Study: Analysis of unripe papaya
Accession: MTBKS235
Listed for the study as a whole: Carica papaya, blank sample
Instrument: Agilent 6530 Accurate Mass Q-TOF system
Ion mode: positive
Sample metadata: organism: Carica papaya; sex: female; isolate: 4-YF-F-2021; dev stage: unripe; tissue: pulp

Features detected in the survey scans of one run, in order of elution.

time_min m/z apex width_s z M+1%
0.06 182.980 2.0e3 4 - -
0.10 199.999 1.3e3 6 - -
0.14 144.981 1.3e3 2 - -
0.16 182.977 2.0e3 4 - -
0.18 168.051 2.7e3 4 - -
0.22 152.036 1.3e3 5 - -
0.23 255.937 1.7e3 6 - -
0.25 129.022 1.3e3 5 - -
0.26 128.025 1.3e3 23 - -
0.28 168.050 2.9e3 6 - -
0.31 140.953 2.8e3 18 - -
0.31 88.933 1.3e3 11 - -
0.31 130.965 1.8e3 19 - -
0.31 198.942 1.3e3 3 - -
0.32 158.002 3.7e3 41 - -
0.34 154.966 1.3e3 11 - -
0.34 182.977 2.2e3 7 - -
0.36 153.950 1.3e3 5 - -
0.41 182.980 1.9e3 2 - -
0.42 112.008 1.8e3 4 - -
0.43 128.953 1.4e3 25 - -
0.45 223.990 1.9e3 3 - -
0.48 154.967 1.3e3 7 - -
0.48 214.914 1.7e3 17 - -
0.52 154.965 1.5e3 6 - -
0.52 152.036 1.4e3 12 - -
0.52 112.006 2.4e3 22 - -
0.55 143.960 1.3e3 11 - -
0.55 152.036 1.4e3 5 - -
0.56 198.941 1.4e3 10 - -
0.56 255.939 2.0e3 26 - -
0.57 151.950 2.1e3 10 - -
0.59 140.953 2.9e3 11 - -
0.59 182.977 2.2e3 12 - -
0.62 96.963 1.3e3 3 - -
0.63 128.950 1.4e3 2 - -
0.64 153.950 1.3e3 3 - -
0.65 143.001 2.7e3 12 - -
0.65 81.938 1.9e3 19 - -
0.65 182.974 1.8e3 2 - -
0.66 151.949 1.6e3 2 - -
0.67 182.977 2.3e3 2 - -
0.67 128.024 1.7e3 4 - -
0.69 140.954 2.4e3 8 - -
0.70 154.967 1.3e3 9 - -
0.71 182.975 2.0e3 5 - -
0.71 151.949 1.8e3 2 - -
0.71 223.988 1.8e3 5 - -
0.73 142.960 1.3e3 11 - -
0.76 255.941 1.7e3 3 - -
0.76 129.022 1.5e3 10 - -
0.80 182.978 2.2e3 3 - -
0.80 200.000 1.3e3 7 - -
0.81 140.952 2.0e3 4 - -
0.82 128.952 1.3e3 16 - -
0.82 198.939 1.3e3 7 - -
0.83 182.979 1.9e3 2 - -
0.85 130.966 2.2e3 45 - -
0.86 182.976 2.1e3 3 - -
0.88 151.952 1.7e3 2 - -
0.88 151.949 1.9e3 17 - -
0.88 255.939 1.8e3 14 - -
0.89 140.955 2.4e3 4 - -
0.89 154.967 1.3e3 8 - -
0.92 158.001 2.9e3 2 - -
0.92 214.913 1.3e3 15 - -
0.93 140.952 1.9e3 2 - -
0.94 140.956 2.0e3 6 - -
0.96 223.989 1.9e3 23 - -
0.96 128.025 1.4e3 8 - -
0.97 152.036 1.3e3 3 - -
0.97 214.915 1.3e3 5 - -
0.97 158.002 2.8e3 18 - -
0.97 112.008 2.1e3 1 - -
0.99 96.960 1.4e3 3 - -
0.99 143.001 2.6e3 12 - -
1.00 168.050 2.7e3 5 - -
1.02 255.938 1.5e3 5 - -
1.02 152.038 1.4e3 6 - -
1.02 182.977 2.2e3 7 - -
1.03 112.006 1.8e3 4 - -
1.04 153.950 1.3e3 18 - -
1.07 96.962 1.8e3 23 - -
1.08 129.022 1.3e3 8 - -
1.11 255.938 1.5e3 2 - -
1.14 182.977 1.8e3 2 - -
1.14 153.949 1.4e3 39 - -
1.16 158.003 2.4e3 3 - -
1.16 128.024 1.3e3 24 - -
1.21 255.942 1.5e3 3 - -
1.21 175.976 1.5e3 8 - -
1.22 223.987 1.7e3 3 - -
1.24 182.977 1.9e3 3 - -
1.25 140.953 1.8e3 13 - -
1.29 128.951 1.6e3 26 - -
1.29 182.973 1.6e3 2 - -
1.30 130.965 2.4e3 29 - -
1.31 223.987 1.6e3 8 - -
1.32 255.937 1.5e3 13 - -
1.33 158.001 2.8e3 24 - -
1.35 96.961 1.8e3 22 - -
1.44 151.949 1.8e3 35 - -
1.49 217.626 1.4e3 2 - -
1.51 182.976 2.4e3 13 - -
1.53 226.634 1.5e3 3 - -
1.54 140.953 2.2e3 6 - -
1.55 217.629 2.1e3 4 - -
1.56 217.625 2.0e3 2 - -
1.59 263.936 1.5e3 2 - -
1.60 85.964 1.3e3 7 - -
1.61 115.020 1.5e3 6 - -
1.61 442.956 2.1e3 2 - -
1.62 227.984 3.3e3 6 - -
1.62 222.937 1.6e3 2 - -
1.62 257.974 3.1e3 2 - -
1.62 428.898 3.1e3 6 - -
1.62 556.858 3.0e3 5 - -
1.62 187.064 2.7e3 7 - -
1.62 541.879 2.0e3 4 - -
1.62 640.877 1.9e3 5 - -
1.62 330.895 1.5e3 7 - -
1.62 215.916 1.5e3 7 - -
1.62 300.044 1.5e3 5 - -
1.62 313.921 3.9e3 5 - -
1.62 284.926 3.7e3 5 - -
1.62 201.042 3.5e3 7 - -
1.62 114.986 3.4e3 8 - -
1.62 186.065 3.4e3 7 - -
1.62 353.943 2.9e3 5 - -
1.62 69.984 2.8e3 7 - -
1.62 138.972 2.8e3 6 - -
1.62 370.957 2.6e3 6 - -
1.62 156.049 2.2e3 8 - -
1.62 297.943 1.9e3 4 - -
1.62 271.939 1.9e3 3 - -
1.63 67.021 3.5e3 8 - -
1.63 385.921 2.9e3 5 - -
1.63 512.884 2.5e3 5 - -
1.63 442.959 2.5e3 3 1 45
1.63 88.951 2.3e3 5 - -
1.63 108.961 2.1e3 6 - -
1.63 558.856 2.0e3 5 - -
1.63 641.873 1.5e3 5 - -
1.63 298.003 1.5e3 5 - -
1.63 466.878 1.4e3 3 - -
1.63 140.914 1.4e3 7 - -
1.63 285.924 1.3e3 6 - -
1.63 269.947 3.5e3 6 - -
1.63 540.879 2.5e3 5 - -
1.63 542.876 2.4e3 5 - -
1.63 514.882 2.3e3 5 1 52
1.63 186.959 2.2e3 6 - -
1.63 401.902 2.2e3 5 - -
1.63 528.868 1.9e3 5 1 55
1.63 513.885 1.8e3 5 - -
1.63 654.858 1.8e3 4 - -
1.63 130.020 1.6e3 5 - -
1.63 354.955 1.6e3 2 - -
1.63 638.879 1.6e3 5 - -
1.63 285.027 1.6e3 4 - -
1.63 657.852 1.5e3 3 - -
1.63 139.970 1.5e3 6 - -
1.63 557.860 1.4e3 5 - -
1.64 299.043 3.3e3 5 - -
1.64 425.950 2.6e3 5 - -
1.64 344.872 2.4e3 6 - -
1.64 440.963 2.3e3 5 - -
1.64 298.940 2.2e3 6 - -
1.64 265.929 1.8e3 5 - -
1.64 656.858 1.8e3 5 - -
1.64 441.960 1.8e3 4 - -
1.64 498.903 1.7e3 4 - -
1.64 354.963 1.7e3 2 - -
1.64 300.903 1.7e3 6 - -
1.64 416.878 1.6e3 5 1 43
1.64 202.933 1.6e3 5 - -
1.64 154.966 1.6e3 11 - -
1.64 336.919 1.6e3 6 - -
1.64 655.857 1.3e3 5 - -
1.64 543.872 1.3e3 5 - -
1.64 243.999 2.2e3 4 - -
1.64 412.921 2.2e3 5 - -
1.64 424.952 1.9e3 6 - -
1.64 639.879 1.6e3 4 - -
1.64 267.926 1.5e3 6 - -
1.64 218.906 1.3e3 2 - -
1.65 399.905 3.9e3 5 - -
1.65 427.905 3.3e3 4 - -
1.65 230.888 2.9e3 8 - -
1.65 423.951 2.8e3 5 - -
1.65 258.979 2.5e3 6 - -
1.65 337.963 2.3e3 6 - -
1.65 270.027 2.0e3 3 - -
1.65 642.864 1.6e3 3 - -
1.65 402.901 1.6e3 6 - -
1.65 526.896 1.4e3 5 - -
1.65 185.961 3.4e3 6 - -
1.65 410.920 2.8e3 6 - -
1.65 414.887 2.5e3 5 - -
1.65 414.212 2.5e3 7 - -
1.65 230.890 2.4e3 5 - -
1.65 129.979 2.4e3 8 - -
1.65 140.966 2.4e3 3 - -
1.65 229.000 1.6e3 6 - -
1.65 441.966 1.6e3 2 - -
1.65 70.980 3.7e3 7 - -
1.65 263.932 2.6e3 7 - -
1.65 572.839 1.4e3 4 - -
1.66 144.003 3.8e3 7 - -
1.66 458.853 2.2e3 6 - -
1.66 286.921 1.9e3 6 - -
1.66 146.993 1.4e3 7 - -
1.66 216.914 1.3e3 6 - -
1.66 113.009 2.2e3 7 - -
1.66 270.024 1.5e3 2 - -
1.66 530.863 1.4e3 5 - -
1.66 154.035 1.3e3 7 - -
1.67 411.920 1.4e3 2 - -
1.67 452.256 1.3e3 6 - -
1.68 139.967 1.4e3 2 - -
1.70 294.183 2.9e3 6 - -
1.70 114.101 2.2e3 6 - -
1.72 151.949 1.9e3 8 - -
1.72 140.957 2.0e3 2 - -
1.73 246.175 2.4e3 2 - -
1.73 158.001 2.1e3 8 - -
1.73 246.097 4.0e3 3 - -
1.73 146.080 1.4e3 3 - -
1.73 84.080 1.3e3 3 - -
1.74 471.216 3.6e3 4 1 25
1.74 140.953 1.7e3 2 - -
1.74 142.084 1.3e3 3 - -
1.74 291.153 3.8e3 3 - -
1.74 308.208 2.2e3 3 - -
1.75 188.174 3.7e3 6 - -
1.75 319.153 2.6e3 3 - -
1.75 209.097 2.0e3 3 - -
1.75 97.029 1.3e3 3 - -
1.75 115.037 1.3e3 3 - -
1.75 273.142 1.3e3 2 - -
1.75 224.597 2.1e3 2 - -
1.75 246.179 2.0e3 3 - -
1.75 304.151 1.9e3 3 - -
1.76 304.147 2.4e3 3 - -
1.76 331.143 1.4e3 2 - -
1.76 466.199 1.3e3 3 - -
1.77 352.214 1.8e3 7 - -
1.77 347.119 2.7e3 3 - -
1.77 227.114 3.6e3 5 - -
1.77 236.903 2.8e3 2 - -
1.77 304.888 2.1e3 4 - -
1.77 298.989 1.9e3 3 - -
1.77 388.852 1.7e3 3 - -
1.77 265.109 1.5e3 5 - -
1.78 213.073 4.0e3 7 - -
1.78 375.125 2.8e3 6 1 24
1.78 472.812 2.2e3 3 - -
1.78 304.893 2.1e3 2 - -
1.78 223.022 1.8e3 3 - -
1.78 556.774 1.6e3 4 - -
1.78 456.839 1.3e3 2 - -
1.78 336.841 2.5e3 3 - -
1.78 488.787 2.2e3 4 - -
1.78 404.825 2.2e3 3 - -
1.78 356.082 1.9e3 3 - -
1.78 236.905 1.6e3 4 - -
1.79 413.080 1.4e3 5 - -
1.79 504.762 1.3e3 4 - -
1.79 260.896 1.3e3 5 - -
1.79 242.923 1.3e3 4 - -
1.79 140.009 1.7e3 5 - -
1.79 496.805 1.6e3 4 - -
1.80 352.814 2.1e3 4 - -
1.80 730.715 1.3e3 3 - -
1.80 982.595 1.3e3 1 - -
1.80 311.077 1.3e3 4 - -
1.80 342.859 4.0e3 4 - -
1.80 428.818 3.1e3 4 - -
1.80 410.845 2.6e3 3 - -
1.80 192.909 1.9e3 4 - -
1.80 580.765 1.6e3 3 - -
1.80 748.690 1.6e3 3 - -
1.80 578.767 4.0e3 3 - -
1.80 846.627 3.1e3 3 1 43
1.80 1014.556 1.8e3 2 - -
1.80 572.748 1.5e3 4 - -
1.80 1100.516 1.4e3 2 - -
1.80 664.730 1.4e3 1 - -
1.81 294.842 3.6e3 3 - -
1.81 662.729 3.3e3 3 - -
1.81 746.689 2.6e3 3 - -
1.81 832.650 1.8e3 2 - -
1.81 982.590 1.6e3 2 - -
1.81 916.614 1.5e3 3 - -
1.81 698.673 1.3e3 2 - -
1.81 966.608 1.3e3 2 - -
1.81 762.664 4.0e3 3 1 20
1.81 778.641 3.5e3 3 - -
1.81 376.804 3.1e3 3 - -
1.81 862.608 2.7e3 3 1 40
1.81 830.650 2.5e3 3 - -
1.81 914.611 2.4e3 3 - -
1.81 948.573 2.2e3 2 - -
1.81 712.649 2.1e3 2 - -
1.81 898.630 1.9e3 3 - -
1.81 814.673 1.7e3 3 - -
1.81 880.600 1.6e3 1 - -
1.81 1030.538 1.5e3 1 1 54
1.81 1084.542 1.4e3 2 - -
1.81 1082.538 1.3e3 3 - -
1.81 1116.511 1.3e3 2 - -
1.82 546.726 3.3e3 3 - -
1.82 628.689 3.2e3 2 - -
1.82 780.642 2.8e3 2 - -
1.82 930.590 2.5e3 2 - -
1.82 848.631 2.4e3 2 - -
1.82 530.752 2.4e3 3 - -
1.82 932.595 2.1e3 2 - -
1.82 998.571 2.0e3 2 1 47
1.82 946.571 1.8e3 3 1 62
1.82 462.763 1.8e3 3 - -
1.82 664.726 1.5e3 1 - -
1.82 1066.554 1.3e3 3 - -
1.82 443.793 1.4e3 2 - -
1.83 374.901 2.2e3 4 - -
1.83 598.826 1.5e3 2 - -
1.83 712.732 1.3e3 1 - -
1.83 630.772 3.6e3 2 - -
1.83 596.824 3.4e3 2 - -
1.83 696.758 2.6e3 1 - -
1.83 606.930 2.4e3 2 - -
1.84 389.165 2.7e3 4 - -
1.84 512.861 2.4e3 2 - -
1.84 622.907 2.4e3 2 - -
1.84 446.876 2.4e3 2 - -
1.84 428.902 2.3e3 2 - -
1.84 344.944 2.3e3 1 - -
1.84 530.835 2.2e3 2 - -
1.84 690.891 1.7e3 2 - -
1.84 706.863 1.5e3 2 - -
1.84 522.970 3.4e3 2 1 25
1.84 151.949 2.7e3 2 - -
1.84 212.847 2.6e3 3 - -
1.84 181.960 1.5e3 2 - -
1.84 774.856 1.3e3 1 - -
1.84 314.002 3.6e3 2 - -
1.84 439.009 3.5e3 2 - -
1.84 530.923 3.4e3 1 - -
1.84 446.967 3.3e3 1 - -
1.84 344.011 1.8e3 2 - -
1.85 624.990 2.5e3 1 - -
1.85 259.983 2.1e3 2 - -
1.85 303.065 2.0e3 5 - -
1.85 336.946 4.0e3 3 - -
1.85 392.996 2.9e3 1 - -
1.85 289.078 2.8e3 3 - -
1.85 695.065 2.1e3 2 - -
1.85 543.119 1.7e3 1 - -
1.85 194.995 1.5e3 2 - -
1.85 207.013 1.3e3 1 - -
1.86 174.893 2.1e3 2 - -
1.86 555.050 1.5e3 2 - -
1.86 357.046 1.4e3 2 - -
1.86 703.081 3.1e3 2 1 36
1.86 687.110 2.3e3 1 - -
1.86 365.101 1.9e3 4 - -
1.86 168.049 1.3e3 2 - -
1.87 468.997 2.9e3 2 - -
1.87 169.056 2.2e3 2 - -
1.87 631.049 2.0e3 2 - -
1.87 325.038 1.7e3 1 - -
1.87 176.119 1.6e3 2 - -
1.87 453.019 1.5e3 2 - -
1.87 419.137 1.4e3 2 - -
1.87 615.070 1.4e3 1 - -
1.87 490.981 1.4e3 2 - -
1.87 290.069 3.1e3 2 - -
1.87 331.109 2.7e3 2 - -
1.87 633.166 1.3e3 2 - -
1.87 466.199 3.3e3 4 - -
1.87 516.131 2.9e3 2 - -
1.87 287.082 2.9e3 4 - -
1.87 465.112 2.2e3 2 - -
1.87 243.182 1.5e3 2 - -
1.88 319.030 2.1e3 2 - -
1.88 631.145 2.1e3 5 - -
1.88 747.117 1.5e3 4 1 44
1.88 349.032 1.4e3 1 - -
1.88 446.128 1.3e3 2 - -
1.88 513.116 1.3e3 3 - -
1.89 298.119 3.2e3 1 - -
1.89 905.289 2.9e3 3 - -
1.89 269.108 2.7e3 2 - -
1.89 154.049 2.7e3 6 - -
1.89 70.029 2.0e3 4 - -
1.89 232.081 1.5e3 2 - -
1.89 386.162 1.4e3 4 - -
1.89 907.286 1.3e3 3 1 53
1.89 763.095 1.3e3 4 - -
1.89 500.150 2.4e3 4 - -
